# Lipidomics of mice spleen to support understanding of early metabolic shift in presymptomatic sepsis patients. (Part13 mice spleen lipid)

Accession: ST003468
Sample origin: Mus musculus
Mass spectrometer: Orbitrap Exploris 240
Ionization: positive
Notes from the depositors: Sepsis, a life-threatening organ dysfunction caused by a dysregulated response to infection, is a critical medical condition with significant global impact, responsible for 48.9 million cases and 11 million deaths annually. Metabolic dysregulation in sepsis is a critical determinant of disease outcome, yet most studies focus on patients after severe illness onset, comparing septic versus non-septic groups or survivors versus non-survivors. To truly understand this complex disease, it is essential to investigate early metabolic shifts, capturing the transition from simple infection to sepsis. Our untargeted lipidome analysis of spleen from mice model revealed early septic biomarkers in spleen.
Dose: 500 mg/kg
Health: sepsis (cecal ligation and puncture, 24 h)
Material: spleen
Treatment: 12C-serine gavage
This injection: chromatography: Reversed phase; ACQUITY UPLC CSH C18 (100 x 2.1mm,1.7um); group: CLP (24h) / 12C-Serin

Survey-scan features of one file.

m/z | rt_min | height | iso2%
750.596 | 10.53 | 5.5e5 | -
848.506 | 10.54 | 8.8e5 | -
225.043 | 10.54 | 7.0e5 | -
1428.026 | 10.54 | 5.6e5 | -
503.108 | 10.54 | 4.2e5 | -
1384.972 | 10.55 | 2.3e6 | 63
607.384 | 10.55 | 6.6e5 | -
964.253 | 10.56 | 2.4e6 | -
694.496 | 10.56 | 2.0e6 | -
745.556 | 10.56 | 1.6e6 | -
704.413 | 10.56 | 7.1e5 | -
792.603 | 10.56 | 5.3e5 | -
752.564 | 10.57 | 1.6e6 | -
778.588 | 10.57 | 1.2e6 | -
1363.855 | 10.58 | 1.9e6 | 49
721.507 | 10.58 | 1.8e6 | -
1325.897 | 10.58 | 5.3e5 | -
738.593 | 10.58 | 5.0e5 | -
702.214 | 10.58 | 4.5e5 | -
816.549 | 10.58 | 4.2e5 | -
1048.201 | 10.60 | 8.0e5 | -
688.447 | 10.61 | 2.6e5 | -
628.195 | 10.62 | 3.5e5 | -
239.149 | 10.63 | 2.9e5 | -
796.621 | 10.64 | 3.0e6 | 19
928.253 | 10.64 | 3.4e5 | -
818.600 | 10.64 | 2.6e5 | -
927.254 | 10.65 | 3.0e5 | -
537.535 | 10.66 | 4.6e5 | -
610.625 | 10.66 | 3.3e5 | -
350.892 | 10.66 | 2.6e5 | -
820.623 | 10.68 | 8.0e5 | -
925.271 | 10.69 | 3.4e5 | -
1040.308 | 10.71 | 5.3e5 | 87
1012.262 | 10.72 | 6.3e5 | 100
540.535 | 10.72 | 5.2e5 | -
744.591 | 10.75 | 4.1e5 | -
214.918 | 10.79 | 2.4e5 | -
822.637 | 10.86 | 1.9e6 | -
774.601 | 10.87 | 1.1e6 | -
824.648 | 10.87 | 3.3e5 | -
823.641 | 10.91 | 1.1e6 | -
862.252 | 10.91 | 6.8e5 | 68
855.150 | 10.91 | 3.0e5 | -
817.193 | 10.91 | 2.9e5 | 66
876.267 | 10.91 | 2.8e5 | -
1040.323 | 10.91 | 2.6e5 | -
634.541 | 10.92 | 1.4e6 | 12
639.496 | 10.92 | 1.0e6 | 12
836.617 | 10.92 | 5.6e5 | -
775.604 | 10.92 | 5.4e5 | -
1104.173 | 10.92 | 3.0e5 | -
910.217 | 10.93 | 2.8e5 | 68
742.573 | 10.94 | 6.4e5 | -
662.572 | 10.94 | 3.1e5 | -
655.470 | 10.95 | 9.1e5 | -
766.536 | 10.96 | 6.5e5 | -
794.608 | 10.98 | 4.7e5 | -
771.571 | 11.01 | 2.5e5 | -
774.541 | 11.02 | 5.2e5 | -
371.240 | 11.02 | 3.2e5 | -
878.245 | 11.03 | 5.8e5 | 72
798.541 | 11.05 | 4.0e5 | -
768.588 | 11.08 | 8.8e5 | -
800.617 | 11.08 | 2.4e5 | -
774.253 | 11.10 | 5.1e5 | 62
670.188 | 11.12 | 2.5e6 | 51
674.185 | 11.12 | 2.9e5 | -
968.205 | 11.15 | 1.0e6 | 77
1102.266 | 11.16 | 1.1e6 | 37
1049.204 | 11.16 | 5.2e5 | -
1087.251 | 11.16 | 3.0e5 | 64
1100.266 | 11.17 | 1.0e6 | -
1072.234 | 11.18 | 7.6e5 | 83
1086.249 | 11.19 | 3.2e5 | -
1101.266 | 11.22 | 1.1e6 | -
778.573 | 11.24 | 1.4e6 | -
839.635 | 11.24 | 6.8e5 | -
824.616 | 11.26 | 5.5e5 | 17
838.632 | 11.27 | 1.2e6 | -
850.251 | 11.33 | 2.9e5 | -
862.251 | 11.40 | 1.2e6 | 63
855.150 | 11.40 | 9.0e5 | 69
818.195 | 11.42 | 4.8e5 | 44
876.267 | 11.42 | 2.5e5 | 68
712.289 | 11.43 | 1.9e6 | 46
817.193 | 11.43 | 5.4e5 | -
282.905 | 11.43 | 2.9e5 | -
1058.256 | 11.50 | 3.2e5 | -
772.621 | 11.53 | 1.9e6 | 12
1059.257 | 11.54 | 3.2e5 | 61
754.575 | 11.55 | 7.4e5 | -
864.648 | 11.57 | 2.9e5 | -
658.541 | 11.58 | 2.5e5 | -
984.237 | 11.61 | 1.0e6 | 79
822.637 | 11.64 | 5.6e5 | 15
774.253 | 11.66 | 4.1e5 | 55
1101.266 | 11.70 | 7.3e5 | -
1103.265 | 11.70 | 4.6e5 | 29
702.543 | 11.71 | 1.7e6 | 11
708.512 | 11.71 | 1.2e6 | 12
722.529 | 11.72 | 6.4e5 | 31
800.616 | 11.72 | 4.6e5 | 18
663.454 | 11.73 | 2.1e6 | 11
794.569 | 11.75 | 9.3e5 | -
1102.265 | 11.75 | 7.3e5 | -
1100.266 | 11.75 | 7.0e5 | -
738.550 | 11.75 | 6.4e5 | 8
1047.203 | 11.76 | 1.3e6 | -
780.590 | 11.76 | 4.0e5 | -
1044.204 | 11.77 | 2.2e6 | -
1045.204 | 11.81 | 2.2e6 | -
770.570 | 11.81 | 2.1e6 | 13
1048.201 | 11.81 | 7.8e5 | 19
1072.234 | 11.82 | 4.8e5 | 98
1134.253 | 11.92 | 3.2e5 | 100
838.632 | 11.93 | 2.8e6 | 18
774.540 | 11.93 | 8.1e5 | 14
1190.316 | 11.93 | 2.7e5 | 96
790.508 | 11.95 | 2.9e5 | -
796.524 | 11.95 | 2.4e5 | -
760.641 | 12.02 | 1.3e6 | -
788.269 | 12.02 | 6.0e5 | 60
759.638 | 12.05 | 2.9e6 | -
785.653 | 12.06 | 1.2e6 | -
1042.297 | 12.06 | 6.0e5 | -
728.560 | 12.06 | 3.5e5 | -
848.654 | 12.06 | 2.8e5 | -
778.575 | 12.08 | 1.8e6 | -
1028.282 | 12.08 | 5.5e5 | -
782.570 | 12.09 | 3.9e5 | -
1040.298 | 12.10 | 6.7e5 | -
1043.298 | 12.11 | 4.0e5 | -
1026.281 | 12.12 | 6.2e5 | -
1005.166 | 12.12 | 5.2e5 | 88
1012.268 | 12.14 | 1.8e6 | 86
908.239 | 12.16 | 1.6e6 | 75
784.582 | 12.16 | 3.6e5 | -
1072.234 | 12.19 | 5.4e5 | -
1074.234 | 12.19 | 4.7e5 | -
1044.204 | 12.22 | 2.4e6 | 100
1100.266 | 12.23 | 9.1e5 | 105
1075.233 | 12.23 | 3.0e5 | -
1073.235 | 12.25 | 5.5e5 | -
610.221 | 12.27 | 1.1e6 | 42
1134.254 | 12.27 | 6.0e5 | 106
740.265 | 12.28 | 7.3e5 | 58
1163.286 | 12.28 | 2.4e5 | -
1190.316 | 12.30 | 4.0e5 | 96
836.257 | 12.37 | 2.9e5 | -
834.259 | 12.38 | 4.2e5 | -
835.259 | 12.42 | 3.3e5 | -
584.525 | 12.47 | 3.0e5 | -
605.454 | 12.48 | 2.8e5 | -
729.563 | 12.50 | 4.2e5 | -
589.480 | 12.50 | 3.7e5 | -
668.263 | 12.51 | 1.3e6 | 42
938.284 | 12.51 | 4.2e5 | -
635.544 | 12.52 | 2.6e5 | -
202.078 | 12.53 | 1.4e6 | -
728.559 | 12.53 | 1.0e6 | -
833.651 | 12.53 | 6.7e5 | -
1073.237 | 12.53 | 5.6e5 | 51
639.496 | 12.53 | 4.2e5 | -
907.314 | 12.53 | 3.0e5 | -
894.205 | 12.53 | 2.9e5 | -
425.312 | 12.53 | 2.8e5 | -
906.314 | 12.53 | 2.8e5 | -
662.572 | 12.53 | 2.4e5 | -
948.361 | 12.54 | 2.1e6 | 70
754.575 | 12.54 | 1.9e6 | 13
934.336 | 12.54 | 9.9e5 | 57
1100.266 | 12.54 | 8.4e5 | 88
933.324 | 12.54 | 6.8e5 | -
815.213 | 12.54 | 4.8e5 | -
655.470 | 12.54 | 3.6e5 | -
817.214 | 12.54 | 3.1e5 | -
634.541 | 12.55 | 5.9e5 | -
919.309 | 12.55 | 4.4e5 | -
1072.234 | 12.55 | 4.1e5 | -
268.978 | 12.55 | 2.6e5 | -
355.070 | 12.56 | 4.2e5 | -
786.657 | 12.56 | 4.0e5 | -
834.655 | 12.56 | 2.9e5 | -
203.086 | 12.56 | 2.9e5 | -
816.215 | 12.57 | 4.4e5 | -
810.599 | 12.57 | 4.1e5 | -
299.062 | 12.57 | 4.0e5 | -
892.388 | 12.59 | 3.3e5 | 66
914.231 | 12.60 | 3.7e5 | -
781.593 | 12.60 | 2.4e5 | -
785.654 | 12.61 | 8.2e5 | -
913.232 | 12.63 | 5.5e5 | -
780.591 | 12.65 | 3.9e5 | -
964.301 | 12.66 | 1.0e6 | 80
990.188 | 12.73 | 2.9e5 | -
1010.253 | 12.74 | 2.7e5 | -
990.237 | 12.76 | 4.5e5 | -
1026.283 | 12.77 | 9.9e5 | 95
718.295 | 12.78 | 4.4e5 | -
1017.265 | 12.78 | 3.4e5 | -
991.183 | 12.78 | 3.3e5 | 38
741.195 | 12.80 | 1.1e6 | 53
1005.166 | 12.80 | 6.4e5 | -
818.279 | 12.81 | 1.2e6 | 60
818.565 | 12.81 | 3.8e5 | -
615.496 | 12.82 | 4.0e5 | -
660.553 | 12.83 | 4.7e5 | 12
665.507 | 12.83 | 2.5e5 | -
631.470 | 12.83 | 2.4e5 | -
734.569 | 12.84 | 3.4e5 | -
760.584 | 12.84 | 3.0e5 | -
758.569 | 12.84 | 3.0e5 | -
786.601 | 12.84 | 2.6e5 | -
610.541 | 12.85 | 4.7e5 | -
566.551 | 12.94 | 7.6e5 | -
548.540 | 12.94 | 3.7e5 | -
588.533 | 12.96 | 3.0e5 | -
864.648 | 13.00 | 6.4e5 | 17
838.633 | 13.00 | 4.9e5 | -
991.186 | 13.04 | 7.4e5 | 34
814.632 | 13.05 | 1.9e6 | -
1005.166 | 13.05 | 1.0e6 | 97
989.188 | 13.05 | 6.9e5 | -
967.211 | 13.05 | 5.8e5 | -
816.639 | 13.05 | 3.0e5 | -
1026.283 | 13.06 | 1.3e6 | 94
990.186 | 13.06 | 7.2e5 | -
969.208 | 13.06 | 5.9e5 | -
1072.234 | 13.07 | 6.9e5 | 98
1049.210 | 13.07 | 3.9e5 | -
720.555 | 13.07 | 3.5e5 | -
908.238 | 13.09 | 1.5e6 | 78
304.300 | 13.09 | 2.8e5 | -
1089.249 | 13.09 | 2.6e5 | -
638.572 | 13.11 | 8.1e5 | -
575.504 | 13.11 | 3.4e5 | -
313.274 | 13.11 | 3.2e5 | -
1118.222 | 13.11 | 3.0e5 | -
789.078 | 13.11 | 2.6e5 | -
631.470 | 13.12 | 2.8e6 | 12
834.258 | 13.12 | 8.0e5 | -
652.588 | 13.12 | 7.1e5 | -
1193.316 | 13.12 | 7.1e5 | -
1255.189 | 13.12 | 5.2e5 | -
1058.255 | 13.12 | 4.1e5 | -
1208.003 | 13.12 | 3.4e5 | -
1162.291 | 13.12 | 3.2e5 | -
685.436 | 13.12 | 2.8e5 | -
1176.293 | 13.12 | 2.7e5 | 86
724.533 | 13.12 | 2.7e5 | -
424.363 | 13.12 | 2.4e5 | -
795.183 | 13.13 | 6.7e5 | -
836.256 | 13.13 | 6.2e5 | -
1310.250 | 13.13 | 4.3e5 | -
1313.248 | 13.13 | 4.2e5 | -
1254.187 | 13.13 | 3.7e5 | -
782.077 | 13.13 | 3.5e5 | -
1258.184 | 13.13 | 3.0e5 | -
361.366 | 13.13 | 2.8e5 | -
807.592 | 13.13 | 2.7e5 | -
1061.255 | 13.13 | 2.5e5 | -
760.225 | 13.15 | 2.0e6 | -
652.146 | 13.15 | 7.2e5 | -
832.607 | 13.15 | 5.1e5 | -
1001.289 | 13.15 | 3.8e5 | -
1254.281 | 13.16 | 8.2e5 | -
778.575 | 13.17 | 1.7e6 | -
268.978 | 13.18 | 3.1e6 | -
1075.183 | 13.18 | 2.9e6 | -
824.652 | 13.18 | 2.4e6 | -
743.547 | 13.18 | 2.4e6 | -
840.649 | 13.18 | 1.7e6 | -
792.583 | 13.18 | 1.2e6 | -
268.323 | 13.18 | 1.2e6 | -
371.101 | 13.18 | 9.8e5 | -
268.830 | 13.18 | 8.5e5 | -
1075.428 | 13.19 | 3.0e6 | -
1099.320 | 13.19 | 2.6e6 | -
285.010 | 13.19 | 1.7e6 | -
808.591 | 13.19 | 1.7e6 | -
781.700 | 13.19 | 1.5e6 | -
769.561 | 13.19 | 1.4e6 | -
268.081 | 13.19 | 1.4e6 | -
1190.318 | 13.19 | 1.4e6 | -
1088.321 | 13.19 | 1.4e6 | -
268.331 | 13.19 | 1.4e6 | -
772.564 | 13.19 | 1.4e6 | -
799.588 | 13.19 | 1.4e6 | -
869.648 | 13.19 | 1.3e6 | -
723.532 | 13.19 | 1.3e6 | -
227.451 | 13.19 | 1.2e6 | -
1057.286 | 13.19 | 1.2e6 | -
1087.325 | 13.19 | 1.2e6 | -
798.588 | 13.19 | 1.2e6 | -
815.636 | 13.19 | 1.1e6 | -
268.581 | 13.19 | 9.8e5 | -
739.548 | 13.19 | 9.7e5 | -
740.880 | 13.19 | 8.6e5 | -
445.120 | 13.19 | 8.5e5 | -
871.636 | 13.19 | 8.2e5 | -
368.425 | 13.19 | 6.9e5 | -
1037.270 | 13.20 | 2.4e6 | -
745.547 | 13.20 | 1.8e6 | -
429.089 | 13.20 | 1.6e6 | -
787.078 | 13.20 | 1.5e6 | -
768.552 | 13.20 | 1.3e6 | -
225.043 | 13.20 | 1.2e6 | -
770.565 | 13.20 | 1.2e6 | -
268.073 | 13.20 | 9.7e5 | -
281.051 | 13.20 | 9.5e5 | -
389.397 | 13.20 | 9.2e5 | -
1026.283 | 13.21 | 2.6e6 | -
774.569 | 13.21 | 1.2e6 | -
817.606 | 13.21 | 1.2e6 | -
807.094 | 13.21 | 1.1e6 | -
1027.284 | 13.22 | 2.9e6 | -
812.597 | 13.22 | 1.6e6 | -
624.236 | 13.23 | 2.7e6 | 39
1059.256 | 13.23 | 2.4e6 | 60
1058.255 | 13.23 | 1.8e6 | -
876.304 | 13.23 | 1.4e6 | 69
678.604 | 13.23 | 1.4e6 | -
776.573 | 13.23 | 9.9e5 | -
756.557 | 13.23 | 9.0e5 | -
1030.282 | 13.23 | 9.0e5 | -
832.611 | 13.23 | 8.1e5 | -
783.577 | 13.23 | 7.6e5 | -
819.726 | 13.23 | 6.3e5 | -
720.869 | 13.23 | 5.8e5 | -
748.438 | 13.23 | 5.8e5 | -
730.538 | 13.23 | 5.7e5 | -
851.673 | 13.23 | 5.4e5 | -
664.588 | 13.24 | 1.3e6 | -
834.256 | 13.24 | 1.2e6 | -
759.564 | 13.24 | 8.2e5 | -
768.941 | 13.24 | 7.4e5 | -
752.558 | 13.24 | 6.4e5 | -
793.584 | 13.24 | 5.6e5 | -
618.583 | 13.25 | 1.4e6 | -
783.452 | 13.25 | 7.5e5 | -
753.559 | 13.25 | 7.3e5 | -
796.211 | 13.25 | 5.7e5 | -
814.223 | 13.25 | 5.1e5 | -
1010.253 | 13.25 | 4.8e5 | -
1223.250 | 13.25 | 4.7e5 | -
801.341 | 13.25 | 4.2e5 | -
904.275 | 13.25 | 3.9e5 | -
512.416 | 13.25 | 3.7e5 | -
799.669 | 13.27 | 2.0e6 | -
780.591 | 13.27 | 2.0e6 | -
803.590 | 13.27 | 8.5e5 | -
766.235 | 13.27 | 7.2e5 | -
892.662 | 13.27 | 6.8e5 | -
847.122 | 13.27 | 6.1e5 | -
810.722 | 13.27 | 4.9e5 | -
839.742 | 13.27 | 4.8e5 | -
768.007 | 13.27 | 4.3e5 | -
696.650 | 13.28 | 9.7e5 | -
821.605 | 13.28 | 8.4e5 | -
774.455 | 13.28 | 5.9e5 | -
828.860 | 13.28 | 5.7e5 | -
834.487 | 13.28 | 5.1e5 | -
830.734 | 13.28 | 5.0e5 | -
779.452 | 13.28 | 5.0e5 | -
767.067 | 13.28 | 4.4e5 | -
756.445 | 13.28 | 4.4e5 | -
992.738 | 13.28 | 4.0e5 | -
836.366 | 13.28 | 3.3e5 | -
1236.260 | 13.28 | 3.3e5 | -
773.654 | 13.29 | 1.7e6 | -
790.583 | 13.29 | 1.1e6 | -
785.580 | 13.29 | 1.0e6 | -
797.836 | 13.29 | 9.1e5 | -
1296.343 | 13.29 | 8.4e5 | -
823.356 | 13.29 | 7.6e5 | -
775.908 | 13.29 | 7.2e5 | -
817.725 | 13.29 | 6.8e5 | -
844.647 | 13.29 | 6.2e5 | -
779.243 | 13.29 | 6.2e5 | -
857.632 | 13.29 | 6.1e5 | -
776.015 | 13.29 | 6.0e5 | -
772.679 | 13.29 | 5.2e5 | -
927.690 | 13.29 | 5.2e5 | -
784.133 | 13.29 | 5.1e5 | -
834.366 | 13.29 | 4.9e5 | -
843.497 | 13.29 | 4.8e5 | -
816.599 | 13.29 | 4.7e5 | -
763.008 | 13.29 | 4.6e5 | -
748.552 | 13.29 | 4.5e5 | -
850.623 | 13.29 | 4.4e5 | -
783.910 | 13.29 | 4.1e5 | -
779.702 | 13.29 | 3.7e5 | -
813.684 | 13.30 | 2.1e6 | -
822.602 | 13.30 | 1.1e6 | -
764.573 | 13.30 | 9.5e5 | -
799.716 | 13.30 | 6.3e5 | -
767.788 | 13.30 | 6.1e5 | -
830.483 | 13.30 | 5.7e5 | -
788.800 | 13.30 | 5.6e5 | -
